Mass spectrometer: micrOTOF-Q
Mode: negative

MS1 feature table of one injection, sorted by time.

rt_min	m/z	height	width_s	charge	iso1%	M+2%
9.62	235.929	2.6e2	5	-	-	-
9.62	496.882	1.8e2	3	-	-	-
9.62	452.921	4.7e2	3	-	-	-
9.62	295.140	3.4e2	2	-	-	-
9.63	588.898	2.1e2	4	-	-	-
9.64	304.914	3.2e2	7	-	-	-
9.64	284.143	2.0e2	3	-	-	-
9.64	226.967	5.2e2	5	-	-	-
9.64	446.905	3.8e2	8	-	-	-
9.65	206.974	6.0e2	7	-	-	-
9.65	450.879	1.8e2	5	-	-	-
9.65	849.673	2.7e2	4	2	86	-
9.65	235.923	2.3e2	5	-	-	-
9.66	452.928	3.5e2	2	-	-	-
9.67	446.913	3.1e2	2	-	-	-
9.67	601.328	2.3e2	3	-	-	-
9.67	514.896	3.4e2	4	-	-	-
9.67	249.963	2.4e2	1	-	-	-
9.68	130.968	3.8e2	3	-	-	-
9.68	362.941	1.9e2	4	-	-	-
9.69	475.201	5.0e2	4	-	-	-
9.69	384.934	7.0e2	5	-	-	-
9.69	475.191	5.9e2	2	-	-	-
9.70	292.925	2.6e2	1	-	-	-
9.70	452.920	3.8e2	4	-	-	-
9.72	502.898	1.9e2	3	-	-	-
9.72	518.868	1.9e2	3	-	-	-
9.73	294.949	2.4e2	5	-	-	-
9.73	520.911	3.5e2	11	-	-	-
9.73	292.932	2.2e2	2	-	-	-
9.74	116.930	2.8e2	1	-	-	-
9.74	295.140	2.6e2	3	-	-	-
9.74	452.926	4.6e2	2	-	-	-
9.74	235.134	3.6e2	2	-	-	-
9.74	158.979	3.3e2	4	-	-	-
9.74	360.913	1.7e2	5	-	-	-
9.75	226.965	3.4e2	3	-	-	-
9.75	588.901	2.4e2	2	-	-	-
9.75	372.902	2.0e2	4	-	-	-
9.75	114.990	1.8e2	8	-	-	-
